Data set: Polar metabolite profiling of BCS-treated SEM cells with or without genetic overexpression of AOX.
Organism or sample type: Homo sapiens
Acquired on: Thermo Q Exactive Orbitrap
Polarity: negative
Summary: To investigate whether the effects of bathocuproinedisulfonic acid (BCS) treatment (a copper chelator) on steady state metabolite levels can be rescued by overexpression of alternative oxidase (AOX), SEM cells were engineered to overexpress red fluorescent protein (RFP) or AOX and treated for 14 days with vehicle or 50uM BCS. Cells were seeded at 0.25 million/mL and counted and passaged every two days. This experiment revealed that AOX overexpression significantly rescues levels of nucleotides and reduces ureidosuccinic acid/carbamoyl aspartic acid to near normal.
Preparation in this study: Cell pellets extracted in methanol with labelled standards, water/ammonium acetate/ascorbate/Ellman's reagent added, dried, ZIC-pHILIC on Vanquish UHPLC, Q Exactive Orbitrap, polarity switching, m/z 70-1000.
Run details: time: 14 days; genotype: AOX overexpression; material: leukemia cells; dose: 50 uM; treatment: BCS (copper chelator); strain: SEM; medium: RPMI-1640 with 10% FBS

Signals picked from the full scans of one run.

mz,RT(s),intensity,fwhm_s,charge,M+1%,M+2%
416.947,418,3.4e5,3,-,-,-
276.987,418,3.3e5,3,-,-,-
350.975,418,3.0e5,3,-,-,-
584.976,418,2.0e5,3,1,11,-
394.758,418,1.6e5,5,-,-,-
586.993,418,1.4e5,3,-,-,-
380.986,418,1.0e5,3,-,-,-
428.933,418,9.6e4,3,-,-,-
625.952,418,6.5e4,5,-,-,-
203.023,418,5.4e4,9,-,-,-
96.009,418,4.8e4,23,-,-,-
121.029,420,9.7e5,68,-,-,-
177.040,420,6.6e5,75,-,-,-
141.017,420,1.2e5,18,-,-,-
174.993,420,6.2e4,12,-,-,-
175.013,420,5.8e4,21,-,-,-
379.015,420,5.7e4,22,-,-,-
172.142,420,5.5e4,37,-,-,-
355.052,421,4.2e5,5,-,-,-
337.041,421,1.3e5,6,-,-,-
302.052,421,8.3e5,6,1,15,-
163.025,421,3.5e5,17,-,-,-
319.078,421,9.4e4,4,-,-,-
100.004,421,9.3e4,26,-,-,-
576.985,421,5.2e4,6,-,-,-
164.035,421,5.1e4,43,-,-,-
285.271,421,4.9e4,3,-,-,-
365.029,422,3.5e5,8,-,-,-
338.073,422,1.3e5,6,-,-,-
189.004,423,6.6e5,41,-,-,-
112.988,423,6.0e5,12,-,-,-
323.062,423,4.6e5,12,-,-,-
782.950,423,1.6e5,8,-,-,-
207.051,423,1.5e5,49,-,-,-
201.113,423,1.5e5,36,-,-,-
153.991,423,1.2e5,12,-,-,-
167.992,423,1.2e5,8,-,-,-
342.983,423,9.8e4,8,-,-,-
117.056,423,7.4e4,34,-,-,-
132.982,423,7.1e4,21,-,-,-
187.073,423,6.9e4,8,-,-,-
133.014,423,5.9e4,15,-,-,-
217.083,423,5.4e4,6,-,-,-
463.012,423,5.0e4,41,-,-,-
386.973,424,4.7e5,8,1,20,10
378.988,424,3.5e5,8,-,-,-
231.051,424,7.3e4,9,-,-,-
402.946,424,6.9e4,8,-,-,-
359.002,424,5.2e4,7,-,-,-
752.976,424,1.1e6,8,1,39,25
730.992,424,1.1e6,8,1,40,20
101.024,424,6.5e5,48,-,-,-
291.008,424,3.6e5,8,-,-,-
122.007,424,3.2e5,8,-,-,-
171.066,424,2.9e5,59,-,-,-
557.020,424,2.8e5,8,1,20,-
91.249,424,2.4e5,9,-,-,-
555.003,424,2.3e5,6,1,21,-
744.988,424,2.3e5,6,-,-,-
142.014,424,2.1e5,12,-,-,-
389.013,424,2.1e5,7,-,-,-
768.948,424,1.8e5,8,-,-,-
368.982,424,1.8e5,8,-,-,-
108.003,424,1.3e5,6,-,-,-
140.986,424,1.1e5,7,-,-,-
74.025,424,1.0e5,9,-,-,-
651.092,424,9.9e4,7,-,-,-
143.035,424,9.4e4,54,-,-,-
241.108,424,6.8e4,6,-,-,-
234.158,424,6.6e4,7,-,-,-
442.968,424,6.3e4,8,-,-,-
595.976,425,1.7e5,8,1,25,-
333.046,425,1.6e5,7,-,-,-
244.007,425,5.7e4,9,-,-,-
583.016,425,5.1e4,5,-,-,-
660.993,425,5.0e4,3,-,-,-
576.080,425,4.9e4,9,-,-,-
120.999,426,9.1e5,9,1,7,-
119.035,426,7.7e5,9,-,-,-
593.959,426,7.0e5,7,1,30,-
565.005,426,5.7e5,6,1,22,10
203.020,426,2.7e5,9,-,-,-
189.041,426,2.4e5,8,-,-,-
372.971,426,2.4e5,19,-,-,-
381.970,426,2.3e5,7,-,-,-
116.035,426,2.3e5,12,-,-,-
774.959,426,2.1e5,8,1,43,-
249.062,426,2.0e5,6,-,-,-
187.025,426,1.9e5,9,-,-,-
564.009,426,1.8e5,6,-,-,-
363.039,426,1.7e5,5,-,-,-
153.992,426,1.7e5,10,-,-,-
319.048,426,1.7e5,7,-,-,-
390.049,426,1.7e5,8,-,-,-
288.975,426,1.7e5,5,-,-,-
153.993,426,1.5e5,6,-,-,-
280.069,426,1.4e5,8,-,-,-
275.041,426,1.3e5,10,-,-,-
241.035,426,1.1e5,9,-,-,-
201.981,426,1.1e5,18,-,-,-
533.984,426,1.0e5,7,-,-,-
351.960,426,9.4e4,8,-,-,-
150.017,426,9.4e4,9,-,-,-
200.986,426,9.0e4,20,-,-,-
468.964,426,8.8e4,8,-,-,-
141.092,426,7.9e4,11,-,-,-
112.999,426,7.7e4,27,-,-,-
291.035,426,7.3e4,9,-,-,-
324.065,426,7.0e4,11,-,-,-
571.016,426,6.4e4,4,-,-,-
429.052,426,6.4e4,15,-,-,-
113.036,426,6.4e4,12,-,-,-
557.985,426,6.3e4,6,-,-,-
407.063,426,6.2e4,21,-,-,-
289.056,426,6.0e4,7,-,-,-
350.993,426,5.6e4,6,-,-,-
344.042,426,5.3e4,6,-,-,-
546.940,426,5.0e4,6,-,-,-
153.019,426,5.0e4,8,-,-,-
292.011,427,2.1e5,10,-,-,-
318.932,427,1.8e5,7,-,-,-
423.060,427,9.3e4,18,-,-,-
126.905,427,8.5e5,10,-,-,-
150.002,427,6.7e5,9,-,-,-
518.962,427,4.9e5,9,1,20,14
197.030,427,4.1e5,9,-,-,-
172.025,427,2.2e5,9,-,-,-
579.001,427,1.8e5,9,1,34,-
334.990,427,1.5e5,12,-,-,-
163.061,427,1.4e5,9,-,-,-
125.002,427,1.1e5,7,-,-,-
277.057,427,7.1e4,7,-,-,-
154.996,427,5.9e4,8,-,-,-
336.988,427,5.8e4,6,-,-,-
201.077,427,5.7e4,6,-,-,-
144.067,427,5.7e4,14,-,-,-
287.041,427,4.9e4,14,-,-,-
252.486,428,5.2e4,4,-,-,-
389.053,428,5.2e4,21,-,-,-
241.020,429,7.4e5,9,1,13,-
409.043,429,5.7e5,18,-,-,-
122.025,429,2.5e5,67,-,-,-
240.013,429,1.2e5,6,-,-,-
502.981,429,1.0e5,9,-,-,-
373.022,429,1.0e5,15,-,-,-
406.993,429,9.3e4,7,-,-,-
197.046,429,8.8e4,7,-,-,-
125.995,429,7.4e4,9,-,-,-
215.838,429,6.8e4,10,-,-,-
326.188,429,5.6e4,6,-,-,-
600.983,429,4.9e4,5,-,-,-
296.476,430,9.2e4,9,-,-,-
389.819,430,5.8e4,12,-,-,-
152.996,430,1.1e6,7,-,-,-
114.056,430,7.3e5,4,-,-,-
294.993,430,3.7e5,13,-,-,-
115.004,430,3.5e5,13,-,-,-
151.026,430,2.8e5,7,-,-,-
136.040,430,2.7e5,145,-,-,-
274.481,430,1.5e5,5,2,30,-
425.003,430,1.4e5,10,-,-,-
217.016,430,1.1e5,12,-,-,-
387.821,430,1.1e5,7,-,-,-
219.015,430,1.1e5,21,-,-,-
407.028,430,7.4e4,8,-,-,-
422.004,430,7.1e4,11,-,-,-
316.739,430,7.0e4,6,-,-,-
345.024,430,6.6e4,9,-,-,-
405.048,430,5.9e4,5,-,-,-
495.007,430,5.4e4,4,-,-,-
278.013,430,5.3e4,9,-,-,-
405.028,431,4.1e5,7,-,-,-
421.002,431,5.2e4,9,-,-,-
85.029,432,1.2e6,19,-,-,-
143.108,432,9.3e5,15,-,-,-
138.986,432,5.7e5,4,-,-,-
408.047,432,1.8e5,19,-,-,-
98.025,432,1.7e5,73,-,-,-
410.047,432,9.1e4,13,-,-,-
172.958,432,9.0e4,54,-,-,-
334.995,432,6.7e4,19,-,-,-
277.994,432,5.7e4,8,-,-,-
402.107,432,5.6e4,12,-,-,-
586.993,433,6.4e5,3,1,29,-
426.937,433,4.6e5,3,-,-,-
260.992,433,3.5e5,3,1,11,-
362.993,433,3.4e5,5,1,18,-
275.979,433,2.2e5,4,-,-,-
276.987,433,1.7e5,5,-,-,-
594.978,433,1.6e5,6,-,-,-
273.976,433,1.5e5,3,-,-,-
303.975,433,1.3e5,6,-,-,-
398.958,433,1.1e5,9,-,-,-
261.980,433,9.4e4,6,-,-,-
608.975,433,9.0e4,3,1,28,-
321.985,433,8.7e4,6,-,-,-
319.987,433,5.3e4,9,-,-,-
229.986,433,8.7e5,3,-,-,-
138.002,433,6.0e5,10,-,-,-
178.992,433,4.6e5,6,-,-,-
